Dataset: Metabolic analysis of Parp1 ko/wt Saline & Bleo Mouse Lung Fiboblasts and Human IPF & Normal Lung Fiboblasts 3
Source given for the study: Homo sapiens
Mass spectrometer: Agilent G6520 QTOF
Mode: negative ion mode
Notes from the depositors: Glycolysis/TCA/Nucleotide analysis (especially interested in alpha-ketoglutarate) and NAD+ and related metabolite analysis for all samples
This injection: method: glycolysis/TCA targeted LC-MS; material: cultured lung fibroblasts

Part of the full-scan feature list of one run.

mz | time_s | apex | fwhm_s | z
1032.002 | 582 | 5.5e2 | 17 | -
469.942 | 582 | 5.2e2 | 15 | -
235.178 | 583 | 8.7e2 | 54 | -
316.063 | 583 | 8.5e2 | 50 | -
347.091 | 583 | 5.6e2 | 25 | -
232.920 | 584 | 6.7e2 | 10 | -
265.145 | 584 | 5.5e2 | 10 | -
593.973 | 584 | 5.3e2 | 24 | -
293.176 | 584 | 5.0e2 | 9 | -
271.084 | 585 | 8.7e2 | 60 | -
197.807 | 585 | 7.4e2 | 34 | -
209.066 | 585 | 7.2e2 | 32 | -
262.057 | 585 | 6.9e2 | 12 | -
195.030 | 585 | 6.1e2 | 17 | -
249.974 | 588 | 5.7e2 | 18 | -
380.999 | 588 | 5.4e2 | 7 | -
347.011 | 589 | 5.8e2 | 9 | -
223.024 | 590 | 9.4e2 | 17 | -
1008.009 | 590 | 8.9e2 | 23 | -
113.021 | 590 | 6.7e2 | 10 | -
725.516 | 590 | 5.5e2 | 13 | -
187.097 | 590 | 5.2e2 | 16 | -
116.074 | 590 | 5.2e2 | 8 | -
417.075 | 591 | 7.4e2 | 21 | -
339.026 | 591 | 5.5e2 | 5 | -
279.230 | 592 | 6.6e2 | 23 | -
757.979 | 592 | 5.4e2 | 80 | -
316.065 | 594 | 8.6e2 | 8 | -
271.157 | 594 | 5.9e2 | 16 | -
715.971 | 595 | 6.4e2 | 14 | -
242.178 | 595 | 5.0e2 | 8 | -
423.092 | 596 | 6.5e2 | 24 | -
156.990 | 596 | 5.7e2 | 4 | -
265.146 | 597 | 5.0e2 | 18 | -
303.228 | 598 | 6.9e2 | 13 | -
693.966 | 598 | 6.3e2 | 13 | -
603.959 | 598 | 6.2e2 | 40 | -
387.019 | 599 | 7.9e2 | 25 | -
201.032 | 599 | 5.0e2 | 11 | -
138.019 | 600 | 8.4e2 | 41 | -
173.957 | 600 | 5.0e2 | 26 | -
435.083 | 601 | 5.7e2 | 21 | -
191.018 | 601 | 5.3e2 | 12 | -
725.519 | 602 | 6.0e2 | 8 | 1
211.069 | 602 | 5.2e2 | 12 | -
299.001 | 603 | 9.1e2 | 18 | -
197.808 | 603 | 7.7e2 | 15 | -
1080.009 | 603 | 6.4e2 | 81 | -
94.924 | 603 | 5.5e2 | 56 | -
177.040 | 604 | 9.5e2 | 22 | -
242.175 | 604 | 5.8e2 | 5 | -
130.086 | 605 | 8.3e2 | 40 | -
325.013 | 605 | 6.9e2 | 19 | -
417.074 | 605 | 6.0e2 | 6 | -
909.052 | 605 | 5.1e2 | 45 | -
115.040 | 605 | 5.1e2 | 26 | -
325.022 | 606 | 6.7e2 | 25 | -
195.028 | 606 | 5.3e2 | 10 | -
187.096 | 607 | 6.0e2 | 10 | -
156.987 | 609 | 5.6e2 | 12 | -
293.176 | 611 | 5.1e2 | 12 | -
388.132 | 612 | 6.8e2 | 41 | -
211.065 | 613 | 7.2e2 | 10 | -
162.838 | 613 | 6.9e2 | 60 | -
137.892 | 613 | 6.4e2 | 19 | -
999.023 | 613 | 5.7e2 | 8 | -
693.976 | 613 | 5.4e2 | 8 | -
347.010 | 613 | 5.0e2 | 14 | -
156.989 | 615 | 6.5e2 | 32 | -
242.213 | 615 | 5.5e2 | 14 | -
199.803 | 615 | 5.4e2 | 19 | -
208.072 | 616 | 9.5e2 | 11 | -
276.048 | 617 | 7.4e2 | 65 | -
158.082 | 617 | 6.6e2 | 11 | -
316.061 | 618 | 9.2e2 | 30 | -
387.019 | 618 | 6.3e2 | 12 | -
258.917 | 618 | 6.3e2 | 8 | -
262.060 | 618 | 5.6e2 | 37 | -
305.246 | 618 | 5.3e2 | 21 | -
989.016 | 618 | 5.2e2 | 13 | -
277.047 | 618 | 5.2e2 | 12 | -
279.231 | 618 | 4.9e2 | 22 | -
116.928 | 620 | 6.8e2 | 38 | -
142.021 | 620 | 5.4e2 | 20 | -
303.229 | 620 | 5.1e2 | 11 | -
208.070 | 621 | 1.1e3 | 60 | -
271.155 | 621 | 7.0e2 | 12 | -
709.947 | 621 | 5.5e2 | 14 | -
316.057 | 622 | 7.5e2 | 10 | -
174.985 | 623 | 6.9e2 | 9 | -
115.038 | 623 | 5.0e2 | 15 | -
235.180 | 624 | 8.2e2 | 19 | -
177.038 | 624 | 6.0e2 | 10 | -
299.006 | 625 | 7.7e2 | 9 | -
173.005 | 626 | 5.4e2 | 6 | -
199.167 | 626 | 5.4e2 | 11 | -
158.079 | 626 | 5.1e2 | 31 | -
174.990 | 627 | 8.1e2 | 28 | -
293.173 | 628 | 5.2e2 | 8 | -
1008.004 | 630 | 1.0e3 | 29 | -
